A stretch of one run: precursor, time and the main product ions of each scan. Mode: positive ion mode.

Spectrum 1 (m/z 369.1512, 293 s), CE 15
strong (>30%): 369.1516 157.1022 349.1900 211.9935 143.0599 256.0256 334.1786 104.9241 342.9574 193.1235 308.9031 311.8383 343.7491 289.2873 334.8722 193.1185 221.0340
medium (5-30%): 204.9133 325.1180 164.8712 196.0202 264.1231 345.6807 253.0775 204.8365 233.0862 305.8625 108.0500

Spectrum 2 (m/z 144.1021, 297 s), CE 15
strong (>30%): 144.1018 130.0784
medium (5-30%): 115.0572 119.0889 131.0883

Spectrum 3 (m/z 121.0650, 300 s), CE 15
strong (>30%): 121.0131

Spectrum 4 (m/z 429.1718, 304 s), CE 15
strong (>30%): 237.0791 305.0810 304.0837 259.1160 173.0822 255.0964 199.0969 126.9697 256.8721 348.8655 124.9546 127.1241 172.0772 255.1437 326.1011 411.1665 415.2131 180.1053 124.0163 100.1105 269.1065 107.0504 162.0571 221.0825 265.0753 313.1342 215.1203 223.0632

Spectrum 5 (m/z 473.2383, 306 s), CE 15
strong (>30%): 180.1024 123.0560 305.1874 169.0597
medium (5-30%): 124.0749 166.0857 138.0931 298.1431 299.1419 306.1906 245.1658 168.0997 161.0671 357.9618 283.0881 273.9575 399.7314 400.3830 328.7048 423.2079 181.1059 322.9265
weak (<5%): 127.1478 136.0768 159.1186 303.0870 360.6960 432.8246

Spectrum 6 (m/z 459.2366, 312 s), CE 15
strong (>30%): 237.1013 234.9239 283.1508 267.1182 140.8973 181.1193 281.1646 135.1167 165.0001 203.0696 405.2628 174.0958 253.1589 283.0926 452.9229 424.7962 180.1060 332.9370 322.7899 331.8517 369.2009 264.1463 303.0325 353.1649 371.1251 359.1414 427.8263 142.9370

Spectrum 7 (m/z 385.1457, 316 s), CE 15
strong (>30%): 308.1293 308.1220 343.1295 209.0806 156.1142 173.8782
medium (5-30%): 274.8554 315.0126 279.1694 209.1167 149.0740 257.8651 335.1046 332.0112 154.0653 201.8619 162.1337 181.1017 109.0314 304.8593 123.9994 284.7898 297.1209 306.9754 240.8362 302.7868 175.1508 323.8191

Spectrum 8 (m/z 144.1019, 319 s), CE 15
strong (>30%): 144.1037
medium (5-30%): 119.0824 128.0610

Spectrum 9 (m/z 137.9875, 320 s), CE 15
strong (>30%): 111.0773

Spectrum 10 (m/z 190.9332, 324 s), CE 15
strong (>30%): 147.1162 109.0303
medium (5-30%): 107.0505 146.8952 174.1366 138.0667 121.0498 136.9275 147.0811 166.1250 135.0479 149.9057 173.1336 133.1006 123.0802 131.0869 184.7860

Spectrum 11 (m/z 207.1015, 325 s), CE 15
strong (>30%): 147.9148 105.0687 151.0402 149.9100 131.0470 123.0810 117.0722
medium (5-30%): 132.9042 107.0436 149.9048 150.9125 167.9737 132.9098 148.0535 104.9601 120.0253 147.9099

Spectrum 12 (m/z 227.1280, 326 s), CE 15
strong (>30%): 190.1471 101.0409 131.0470 171.0777 150.9170 170.9448 214.7827 132.9026 194.7905 218.8742 169.1005 215.0081 145.1426 141.9260 139.1678 166.0386 104.8946 149.8084 145.1025 187.0048 130.9422 223.0912 103.8680 164.8093 214.0938 219.1103 128.0623 168.1834

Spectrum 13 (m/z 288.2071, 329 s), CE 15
strong (>30%): 210.8747 144.0986 250.0324 212.8718 144.1040 288.2060 285.2168 228.9926 242.1930 146.9895 156.0541 142.1331 133.0564 285.1778 173.1314 229.8854 255.9008 174.9377 136.8770 181.1930 227.1157 255.0574 140.9293 222.9508 139.9193 214.0446 106.0644 129.9015

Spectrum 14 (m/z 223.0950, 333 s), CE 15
strong (>30%): 179.0828 144.0835 197.8741 142.9316 170.0199 165.0709 207.0674
medium (5-30%): 144.0536 209.8733 143.0792 113.9651 131.0858 138.9616 137.9678

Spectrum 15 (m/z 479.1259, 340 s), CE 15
strong (>30%): 204.0762 305.1752 194.1399 306.1782 352.0868 191.0765 284.0907 185.9990 285.1857 304.0907 100.9937 109.1032 171.1143 436.2098 303.1234 147.9986 303.0826 191.1080 278.0495 373.8064 432.1884 371.8089 126.9688 133.1043 129.1015 259.2705 271.9860 323.8656

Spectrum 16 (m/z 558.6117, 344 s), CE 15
strong (>30%): 383.1829
medium (5-30%): 523.2681 384.1915 499.1418 304.1409 475.8684 498.2579 251.1434 215.1024 110.0710 248.1081 367.1841 381.1805 181.0843 343.0871 316.1609 459.6917 459.3968 376.0303 379.8174 233.0624 367.6686 206.0735 319.1288 383.3041 472.7206 378.2379 477.4601

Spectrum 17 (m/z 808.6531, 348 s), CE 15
strong (>30%): 778.5839 164.0828 367.6731 685.5832 742.0212 498.2249 633.3372 745.8909 777.3891
medium (5-30%): 307.0599 686.0128 687.7067 796.8502 680.0342 377.3573 566.8619 527.3275 642.0057 167.0924 289.8219 589.7661 771.9116 275.1761 722.3367 802.5181 575.6689 691.7032 247.9614

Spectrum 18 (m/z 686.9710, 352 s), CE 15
strong (>30%): 635.2905 120.0827 312.6628 377.1717 555.7507 197.1307 410.2632 675.7557 311.1574 619.1844 575.5557 486.2248 620.7731 220.9875 316.6619 546.8881 159.0909 249.1569 195.1232 180.1028 189.0883 681.7121 189.0190 418.1626 444.0959 296.0130 575.2851 213.0443

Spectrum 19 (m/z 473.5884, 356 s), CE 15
strong (>30%): 300.1570
medium (5-30%): 301.1591 180.1004
weak (<5%): 298.1427 136.0765 297.1305 241.1431 231.0109 386.9181 166.0864 415.1736 298.1649 383.2032 299.1345 299.1564 169.0589 246.1740 166.9955 183.1190 355.1859 116.9923 245.1628 310.1381 412.1434 170.0891 187.0773 296.2277 296.1262

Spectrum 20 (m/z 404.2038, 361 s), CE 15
strong (>30%): 233.0259 254.1198 165.0557 135.1160 171.0902 151.0761 135.0835 344.1326 203.1119 174.0926 155.0721 162.1121 292.0718 229.9923 232.1785 123.9827 156.0947 193.0300 163.0733 183.0984 293.1824 150.1000 323.0149 365.1260 137.0590 245.0209 291.0850 308.1267

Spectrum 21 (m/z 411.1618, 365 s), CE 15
strong (>30%): 235.1283 161.0969 133.1009 182.8589 177.1309 227.1112 288.3041 201.1578 210.0949 200.1526 274.0813 121.1033 147.1181 237.1446 369.1042 292.1282 298.1343 405.8423 189.0158 235.9312 107.0504 142.0784 232.0117 274.0393 121.0648 207.0837 209.0578 251.1067

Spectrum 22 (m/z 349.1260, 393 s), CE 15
strong (>30%): 149.0969 331.1875 174.0120 213.1244 169.0891 147.0837 164.0483 157.0988 129.0664 121.1033 264.0988 169.1047 128.0614 155.9587 199.0274 196.1241 251.1329 194.7805 299.1684 344.0441 145.0775 150.0990 266.9977 108.9971 151.0737 158.0948 200.0259 182.0648

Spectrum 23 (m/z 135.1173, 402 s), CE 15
strong (>30%): 107.0867

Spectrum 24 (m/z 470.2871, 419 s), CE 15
strong (>30%): 470.2864
weak (<5%): 199.1491 145.1020 407.2255 309.2607 159.1160 434.2679 133.1029 454.3001 319.2397 385.2891 455.3222 337.2501 105.0699 293.2079 412.1830 275.1329 466.3792 228.0774 455.2816 149.0978 407.2023 157.1071 375.1581 174.9589 213.1599 452.2793 215.1805

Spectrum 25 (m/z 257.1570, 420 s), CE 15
strong (>30%): 157.1696 107.0855 105.0680 174.9532 103.0313 160.2099 174.0117 141.8537 247.1414 109.9028 115.0549 115.0174 147.0991 147.1171 198.8055 207.0709 241.0719 137.1330 242.9348 161.1294 213.0913 227.1326 172.0846 192.9584 252.9821 103.8869 203.0793 232.9917

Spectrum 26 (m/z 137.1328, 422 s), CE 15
strong (>30%): 116.9744

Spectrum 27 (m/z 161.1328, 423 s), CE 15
strong (>30%): 132.0561 105.0698 107.0844 150.0253 142.0702 105.0325 146.0394 120.9768

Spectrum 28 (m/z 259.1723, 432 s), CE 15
strong (>30%): 107.0853 133.8419 188.1423 218.8474 235.8690 155.8713 230.7802 256.1014 142.0784 116.0618 122.9525 135.9770 208.9783 213.9456 147.1056 222.9183 150.1008 123.1181 211.0083 215.8840 103.0558 119.0830 185.0930 135.1166 119.0937 152.0639 143.1028 145.1033

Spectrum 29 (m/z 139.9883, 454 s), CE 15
strong (>30%): 100.9587

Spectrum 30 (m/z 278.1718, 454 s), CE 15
strong (>30%): 134.1003 201.0481 201.0438 200.2056 149.0253 203.0495 168.1410 119.0842 107.0470 156.8883 187.8828 155.0393 238.0597 150.9134 168.9646
medium (5-30%): 134.0949 171.0368 198.0893 131.0173 133.9099 129.0385 154.0809 215.9250 161.0960 236.1829 147.0831 150.0786 154.9449

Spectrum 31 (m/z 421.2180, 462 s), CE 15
strong (>30%): 390.7673 367.2220 192.0615 142.8949 189.1329 310.2590 207.9881 380.4176 299.2422 370.1250 226.9853 281.1073 158.9599 308.8995 350.2289 264.8678 405.2591 121.0275 418.4288 421.2118 133.1018 251.1270 252.8659 342.1965

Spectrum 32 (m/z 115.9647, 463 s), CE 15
strong (>30%): 115.0539

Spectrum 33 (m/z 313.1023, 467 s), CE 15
strong (>30%): 190.1223 196.9888 131.0023 139.8644 214.9142 157.1038 125.8717 121.0674 221.0238 272.8590 188.1083 273.1482 289.1901 132.9072 214.0934 185.9216 114.8991 156.8934 215.8705 271.1720 114.0897

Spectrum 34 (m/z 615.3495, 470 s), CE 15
strong (>30%): 300.7574 130.0294 246.1716 394.8148 432.1658 498.3235 522.9555 368.8650 409.9645 421.9408 499.2616 570.2443 336.9676 360.1070 610.4866 428.7563 445.0179 441.7251 520.2401 345.1183 359.2159 367.8677 389.1756 397.1646 284.8140 375.1684 528.0666 303.7923

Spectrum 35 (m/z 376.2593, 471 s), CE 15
strong (>30%): 140.1029 292.2011 244.0452 287.6992 291.0665 181.0988 207.1373
medium (5-30%): 135.1140 376.2637 237.8216 173.9964 332.1341 274.2960 366.4429 134.1064 252.8366 359.2375 235.0932

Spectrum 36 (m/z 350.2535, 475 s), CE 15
strong (>30%): 115.0924 144.0931 179.1452 135.0793 184.9070 220.0890 115.0571 180.9036 311.0855 150.9972 105.0720 306.1420 263.8740 143.0900 180.0837 212.0605
medium (5-30%): 256.1603 117.0700 133.1044 255.7893

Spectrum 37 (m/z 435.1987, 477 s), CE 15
strong (>30%): 117.0727 395.2029 151.0066 337.9109 382.3037 366.9951 399.1439 293.1903 427.0750 414.4697 282.2746 151.0390 156.9227 306.0398 288.2025 179.1511 254.9149 256.7326 282.7558 268.1430 353.8878 212.2388 338.1923 371.2689 380.8279 435.1954 297.2511 148.9573

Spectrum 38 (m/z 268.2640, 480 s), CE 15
strong (>30%): 268.2634 251.1225 229.1225 199.9241
medium (5-30%): 137.0382 157.1062 249.9114 173.0201 171.1106 261.0782 165.9739 125.0748 227.0625 136.8342 176.9493 205.1227 256.1796 183.0067 130.0298 174.1435 222.1970 261.0235 117.0553 166.8101 171.9082 172.1500 194.1064 201.9916

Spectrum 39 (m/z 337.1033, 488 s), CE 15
strong (>30%): 323.7165 272.8876 261.8915 224.7720 296.1400 333.7183 259.2193 104.1242 239.0141 191.9541 196.8103 145.1109 308.2057 183.0449 280.7782 305.2552 119.0721 209.0599 165.1747 240.9853 252.7330 269.1310 171.0082 282.9946 334.3764 246.9991 271.0234 286.1614

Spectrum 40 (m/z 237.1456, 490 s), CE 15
strong (>30%): 179.0417 122.9681 177.9244 196.0864 132.9047 163.0098 195.9283 156.9312

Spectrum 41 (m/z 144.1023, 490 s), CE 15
strong (>30%): 130.0683 117.0732 103.9547 144.1004

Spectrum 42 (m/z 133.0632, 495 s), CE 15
strong (>30%): 117.9599 105.0436 126.9589

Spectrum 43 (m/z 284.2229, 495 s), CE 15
strong (>30%): 115.9669 212.0636 230.1182 116.0627 174.1261 174.8620 141.0693 142.0607 240.2336 192.8751 191.1172 122.9758 159.0508 255.1086 241.0613 158.9767

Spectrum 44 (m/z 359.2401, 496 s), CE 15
strong (>30%): 359.2402
weak (<5%): 123.0260 337.3888 262.9368 325.8042 184.0384 275.0964 180.0884 266.2139 328.6665 331.1779 168.0782 248.1026 157.0156 338.2866 337.2578 156.1114 237.0983 258.1515 271.9115 113.9440 257.1782 316.0012 215.1971 292.1975 233.7895 313.9478 342.8462

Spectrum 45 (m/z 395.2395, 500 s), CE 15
strong (>30%): 395.2388 344.3694 176.1322 229.1148 375.9585 150.8454 228.1218 179.1427 384.1432 223.1270 111.0833 235.9195 218.0652 289.9191 174.8103 270.0627 371.7505 178.8322 340.0266 159.9225 132.9620 265.2062 236.0274 237.0861 138.8674 147.8222 255.9522 289.8856

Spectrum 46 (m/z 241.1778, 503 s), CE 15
strong (>30%): 199.1214 225.0931 127.0551 192.8692 132.0908

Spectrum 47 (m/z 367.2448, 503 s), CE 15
strong (>30%): 300.8776 321.2401 212.1081 197.0838 192.0308 230.1083 124.0829 154.9680 257.8948

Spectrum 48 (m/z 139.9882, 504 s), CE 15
strong (>30%): 118.9253 115.0085 135.1084 131.0998 108.8493 114.9941

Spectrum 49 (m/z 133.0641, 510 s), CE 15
strong (>30%): 133.0640 103.1693 106.0488 121.2131 105.0454

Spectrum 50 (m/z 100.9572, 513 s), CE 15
strong (>30%): 100.8419

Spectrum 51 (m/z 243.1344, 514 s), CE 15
strong (>30%): 118.9772 124.0869 186.1033 135.0760 228.0680 185.1267 143.0831 130.9022
medium (5-30%): 101.0255 127.0530 149.1088 189.1058

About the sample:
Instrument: Waters SYNAPT G2-S
